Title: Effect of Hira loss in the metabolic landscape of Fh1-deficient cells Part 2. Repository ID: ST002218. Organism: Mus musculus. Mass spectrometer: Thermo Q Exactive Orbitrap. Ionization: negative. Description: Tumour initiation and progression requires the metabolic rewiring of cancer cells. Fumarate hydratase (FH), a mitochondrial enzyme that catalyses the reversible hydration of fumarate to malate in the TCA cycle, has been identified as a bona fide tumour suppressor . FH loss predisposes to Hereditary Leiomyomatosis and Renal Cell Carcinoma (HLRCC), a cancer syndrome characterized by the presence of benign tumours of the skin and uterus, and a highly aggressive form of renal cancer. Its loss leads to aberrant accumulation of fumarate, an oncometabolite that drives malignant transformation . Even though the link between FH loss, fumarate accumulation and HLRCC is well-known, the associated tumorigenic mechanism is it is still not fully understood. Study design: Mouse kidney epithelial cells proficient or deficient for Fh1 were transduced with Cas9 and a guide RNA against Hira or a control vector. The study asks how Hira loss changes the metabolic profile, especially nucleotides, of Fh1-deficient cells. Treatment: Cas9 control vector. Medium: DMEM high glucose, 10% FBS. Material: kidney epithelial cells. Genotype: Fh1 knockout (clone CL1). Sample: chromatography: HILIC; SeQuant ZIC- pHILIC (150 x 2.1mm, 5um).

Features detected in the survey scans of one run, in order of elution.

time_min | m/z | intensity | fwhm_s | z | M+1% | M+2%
4.07 | 209.949 | 1.3e5 | 10 | - | - | -
4.07 | 443.032 | 1.0e5 | 9 | - | - | -
4.09 | 467.184 | 5.8e5 | 18 | 1 | 32 | -
4.09 | 226.084 | 1.9e5 | 18 | - | - | -
4.09 | 129.033 | 1.8e5 | 8 | - | - | -
4.09 | 222.765 | 9.3e4 | 20 | - | - | -
4.09 | 281.099 | 7.3e4 | 18 | - | - | -
4.11 | 300.120 | 3.7e5 | 18 | - | - | -
4.11 | 449.178 | 1.4e5 | 13 | - | - | -
4.11 | 219.164 | 1.3e5 | 219 | - | - | -
4.11 | 237.092 | 9.0e4 | 21 | - | - | -
4.13 | 236.060 | 1.5e5 | 18 | - | - | -
4.13 | 364.038 | 1.3e5 | 10 | - | - | -
4.13 | 88.049 | 9.3e4 | 31 | - | - | -
4.15 | 213.013 | 7.9e5 | 28 | - | - | -
4.15 | 134.061 | 3.0e5 | 277 | - | - | -
4.15 | 424.101 | 1.6e5 | 16 | - | - | -
4.15 | 575.126 | 9.0e4 | 9 | - | - | -
4.17 | 280.079 | 9.1e5 | 12 | 1 | 9 | -
4.17 | 247.094 | 2.3e5 | 16 | - | - | -
4.17 | 103.015 | 1.2e5 | 25 | - | - | -
4.17 | 459.083 | 1.1e5 | 19 | - | - | -
4.17 | 130.046 | 1.0e5 | 12 | - | - | -
4.19 | 130.092 | 6.1e5 | 16 | - | - | -
4.19 | 191.031 | 4.6e5 | 12 | - | - | -
4.19 | 128.020 | 3.8e5 | 6 | - | - | -
4.19 | 177.034 | 2.0e5 | 21 | - | - | -
4.19 | 130.106 | 9.4e4 | 11 | - | - | -
4.19 | 302.061 | 9.3e4 | 12 | - | - | -
4.22 | 128.030 | 9.3e5 | 11 | - | - | -
4.24 | 73.030 | 6.7e5 | 28 | - | - | -
4.24 | 128.050 | 5.1e5 | 7 | - | - | -
4.24 | 550.212 | 2.2e5 | 26 | - | - | -
4.24 | 158.082 | 2.1e5 | 21 | - | - | -
4.24 | 491.151 | 1.5e5 | 19 | - | - | -
4.24 | 82.030 | 1.3e5 | 42 | - | - | -
4.24 | 297.010 | 9.1e4 | 7 | - | - | -
4.24 | 185.093 | 7.9e4 | 9 | - | - | -
4.24 | 199.072 | 7.4e4 | 15 | - | - | -
4.26 | 127.995 | 2.5e5 | 12 | - | - | -
